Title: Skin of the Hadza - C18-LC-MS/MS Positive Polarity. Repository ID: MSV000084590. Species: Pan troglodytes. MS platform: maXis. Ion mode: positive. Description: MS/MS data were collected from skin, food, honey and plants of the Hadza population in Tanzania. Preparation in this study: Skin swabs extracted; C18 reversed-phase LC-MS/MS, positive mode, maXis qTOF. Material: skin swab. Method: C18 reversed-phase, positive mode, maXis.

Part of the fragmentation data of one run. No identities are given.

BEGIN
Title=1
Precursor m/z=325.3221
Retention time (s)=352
Peak m/z	Intensity
325.3223	100
308.9737	26
303.2896	7
297.0618	16
285.2812	23
276.9003	21
267.2720	24
266.1842	21
261.2252	27
241.2279	24
231.1997	24
214.0855	18
212.1120	26
199.9954	26
195.2052	11
195.0747	34
175.1327	35
165.9578	23
153.1657	37
111.1163	16
107.0815	28
77.0068	38
END

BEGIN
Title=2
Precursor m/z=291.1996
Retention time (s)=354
Peak m/z	Intensity
291.1984	36
289.2238	27
273.2413	34
268.0473	40
256.2279	30
250.1413	30
248.1861	51
233.9690	54
219.1772	57
197.9994	49
193.0150	47
188.8967	31
187.0676	38
180.8842	16
180.0749	33
179.9122	25
179.0745	100
178.0848	41
163.0693	37
162.0617	29
161.0608	86
135.1004	11
END

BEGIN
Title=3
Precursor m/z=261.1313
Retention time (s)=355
Peak m/z	Intensity
261.1296	100
245.9977	15
238.9731	12
221.0096	15
220.1440	14
203.0353	10
200.9894	13
197.0041	10
192.0599	6
191.1160	11
183.0238	11
181.1003	6
181.0308	13
179.0753	10
177.1145	10
175.1408	12
168.0795	5
167.0843	11
165.0500	6
159.0068	5
114.0784	7
113.0614	10
END

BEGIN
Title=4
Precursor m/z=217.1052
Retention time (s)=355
Peak m/z	Intensity
217.1056	100
201.0345	28
195.1305	33
191.0500	16
175.0935	17
174.9593	23
169.9854	32
159.0043	22
158.9642	32
97.0966	19
END

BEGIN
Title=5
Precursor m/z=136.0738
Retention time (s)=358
Peak m/z	Intensity
136.0717	100
125.0564	10
124.0491	15
101.0343	12
END

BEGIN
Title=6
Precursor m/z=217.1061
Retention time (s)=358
Peak m/z	Intensity
217.1085	100
214.1672	2
201.1049	12
197.1044	19
193.0116	25
189.1092	23
175.0434	15
174.9619	18
172.0914	18
165.9810	16
158.1029	13
151.9835	14
106.8595	12
105.0361	18
END

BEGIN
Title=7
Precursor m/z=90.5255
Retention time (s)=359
Peak m/z	Intensity
88.0697	19
88.0417	21
88.0231	100
87.9876	17
79.0174	58
END

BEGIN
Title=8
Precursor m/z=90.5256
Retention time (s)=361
Peak m/z	Intensity
88.9469	13
88.0235	83
79.0167	100
END

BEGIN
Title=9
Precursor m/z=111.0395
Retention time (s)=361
Peak m/z	Intensity
99.0138	85
97.0266	100
97.0084	77
96.0122	84
88.0237	55
87.0044	25
END

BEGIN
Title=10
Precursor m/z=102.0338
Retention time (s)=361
Peak m/z	Intensity
100.0306	18
99.0081	14
98.0273	17
97.0285	71
91.0651	3
89.0219	15
88.0827	4
88.0238	100
84.9592	14
79.0158	67
END

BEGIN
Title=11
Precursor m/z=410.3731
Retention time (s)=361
Peak m/z	Intensity
410.3728	100
404.1839	22
395.3551	21
392.3446	23
386.1040	21
386.0337	27
376.3185	26
372.1615	27
371.1595	37
367.8275	22
351.2561	21
349.3509	26
321.3158	24
299.8922	27
235.1983	20
179.1496	30
165.1597	24
136.0768	25
113.0676	21
112.0867	29
109.0782	22
82.0272	29
END

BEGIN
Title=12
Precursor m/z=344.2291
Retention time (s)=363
Peak m/z	Intensity
338.2224	14
336.1050	24
327.1994	36
307.9615	35
304.9786	16
301.0574	13
301.0333	48
294.8425	32
286.1777	61
278.9424	32
274.0858	32
256.0522	60
246.0445	45
246.0196	47
245.0600	46
229.1369	34
212.0891	59
163.0780	100
141.0524	48
140.1424	50
133.0878	30
80.9486	49
END

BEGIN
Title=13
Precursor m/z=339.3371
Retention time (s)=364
Peak m/z	Intensity
339.3367	100
337.3274	20
337.2325	17
337.1137	24
336.8274	23
323.3116	27
323.1937	24
320.2979	18
307.2678	21
300.0340	22
296.3330	20
296.2064	18
288.0746	31
279.1651	30
263.9352	24
254.0931	24
223.0772	16
209.2123	19
155.1175	29
151.1466	20
121.0975	21
101.9498	19
END

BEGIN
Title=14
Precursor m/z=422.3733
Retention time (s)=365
Peak m/z	Intensity
422.3746	100
420.3747	7
420.2850	7
381.8997	8
376.3201	18
358.3091	11
351.3484	15
350.3413	19
349.3374	7
349.1164	7
348.3313	9
344.0603	7
341.3184	8
321.3153	15
312.9491	7
292.2780	8
262.2252	7
253.0476	8
205.1566	8
184.1710	9
169.1488	7
123.1139	7
END

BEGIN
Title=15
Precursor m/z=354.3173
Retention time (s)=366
Peak m/z	Intensity
354.3169	100
337.3228	43
337.2059	35
336.2938	40
336.2574	39
332.3169	32
331.2990	52
325.3049	31
313.1826	35
309.8862	30
293.2088	35
282.2688	38
271.9006	32
271.0817	35
261.0482	36
241.0980	32
175.1352	40
172.0990	36
147.0893	41
97.9957	31
97.0983	38
82.0739	43
END

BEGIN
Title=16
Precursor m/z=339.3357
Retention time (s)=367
Peak m/z	Intensity
339.3394	100
337.1046	47
316.9570	20
311.1295	19
297.0201	16
288.0026	15
281.1840	20
255.2438	15
255.0152	15
247.1176	14
238.1862	16
223.0733	16
214.1986	14
213.2017	22
189.1142	16
181.0970	14
173.1358	17
172.1353	17
171.1409	17
158.9787	16
111.1152	19
99.1167	31
END

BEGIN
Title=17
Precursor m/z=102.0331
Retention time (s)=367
Peak m/z	Intensity
97.0297	34
88.0233	100
80.0155	28
79.0173	75
END

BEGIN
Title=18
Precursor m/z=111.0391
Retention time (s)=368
Peak m/z	Intensity
109.0157	38
107.0197	75
106.0377	60
100.0095	42
99.9618	22
99.0136	62
97.1140	12
97.0278	100
89.0030	97
88.0224	94
87.0073	95
82.0181	42
78.9962	47
END

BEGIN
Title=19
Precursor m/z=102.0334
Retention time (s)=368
Peak m/z	Intensity
100.0354	13
97.0279	36
91.0242	15
89.9301	4
88.0220	100
84.9609	11
81.0164	21
80.0173	12
79.0192	26
END

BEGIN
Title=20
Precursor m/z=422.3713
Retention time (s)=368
Peak m/z	Intensity
422.3728	100
393.3530	24
377.3624	18
377.3236	20
376.3203	42
362.3415	18
358.3080	17
351.3413	20
350.3485	22
350.3061	16
344.3554	15
338.3679	15
333.2054	14
292.3141	15
252.2267	13
226.2204	18
212.1204	14
191.1787	14
178.0918	14
170.1639	15
122.1122	14
95.0831	20
END

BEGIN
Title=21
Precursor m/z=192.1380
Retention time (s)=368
Peak m/z	Intensity
192.1370	69
172.9555	32
170.9689	49
168.9678	25
168.0645	15
167.9794	28
152.9628	29
151.1412	23
148.9567	31
139.9820	38
133.9651	28
119.0519	100
110.0708	37
107.9662	34
91.0517	32
END

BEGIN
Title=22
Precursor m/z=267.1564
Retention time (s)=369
Peak m/z	Intensity
267.1565	100
264.9851	9
250.9960	52
249.1442	38
230.0039	55
223.9474	27
223.2013	49
208.0888	19
194.9523	41
191.0248	59
186.1079	55
183.9821	41
179.0881	51
177.0268	20
172.0990	29
167.8635	5
160.9276	44
116.9973	45
109.1009	44
END

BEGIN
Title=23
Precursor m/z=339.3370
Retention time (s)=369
Peak m/z	Intensity
339.3387	100
337.1096	26
331.2130	13
306.2784	12
296.3371	12
286.2078	12
272.0257	12
255.0317	12
254.1055	12
244.9260	12
238.9743	18
238.8746	15
213.1936	12
185.1614	16
175.1118	12
171.1460	12
158.9942	11
158.1304	11
154.0790	13
153.1623	15
143.1164	16
137.0946	12
END

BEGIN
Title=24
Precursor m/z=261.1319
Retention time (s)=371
Peak m/z	Intensity
261.1318	100
245.1415	26
241.9395	17
241.8931	17
227.1583	29
222.0276	13
191.1136	27
176.9112	4
120.0781	27
109.1076	21
109.0661	23
98.9847	24
END

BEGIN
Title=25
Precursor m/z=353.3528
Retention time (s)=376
Peak m/z	Intensity
353.3540	100
351.3344	16
349.9501	16
340.1267	13
334.1689	15
332.3021	14
331.3077	17
322.2793	14
313.2878	16
311.8397	20
283.2721	15
259.2596	13
256.2655	16
247.2406	13
241.0432	21
199.1673	22
184.1635	16
165.1600	14
157.1302	16
101.0424	14
97.0986	16
77.0035	14
END

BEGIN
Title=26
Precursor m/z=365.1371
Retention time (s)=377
Peak m/z	Intensity
365.1377	100
363.3273	12
363.1985	12
350.3530	15
323.9340	14
276.1504	14
265.9902	13
263.0767	14
260.0766	13
252.2299	11
242.1340	10
239.2285	11
223.0624	14
216.9727	12
201.9350	12
184.0232	13
174.8990	10
172.8881	13
162.9521	11
161.1299	19
100.1113	13
82.9410	10
END

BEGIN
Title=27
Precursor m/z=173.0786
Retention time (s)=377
Peak m/z	Intensity
173.0807	28
167.9697	36
154.9962	81
154.9615	72
153.9731	14
150.0170	63
123.0437	76
102.0643	57
97.9940	27
95.0834	20
87.0465	100
END

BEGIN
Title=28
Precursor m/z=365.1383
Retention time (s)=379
Peak m/z	Intensity
365.1328	100
363.3122	11
363.1727	14
327.2741	15
323.9627	12
322.6614	14
309.2436	12
295.0988	17
261.9010	14
257.0778	10
254.1043	12
248.1700	15
246.0728	14
243.1096	11
242.1310	10
235.1653	11
189.0439	12
175.1410	15
149.0203	12
144.0482	16
115.0894	14
111.1228	16
END

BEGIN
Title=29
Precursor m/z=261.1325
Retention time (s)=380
Peak m/z	Intensity
261.1313	100
259.2468	20
245.0726	11
243.1622	7
243.1219	11
239.7423	17
237.9939	14
211.0453	6
192.9787	16
191.1518	7
186.1193	10
175.1173	17
163.1044	10
148.9935	10
143.9956	13
125.1077	15
125.0299	19
119.0518	12
109.0244	15
END

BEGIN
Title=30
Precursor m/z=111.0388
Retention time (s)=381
Peak m/z	Intensity
108.0343	58
100.0079	41
98.9628	35
97.0438	60
97.0287	39
97.0114	54
88.0268	43
87.0039	100
79.0194	36
END
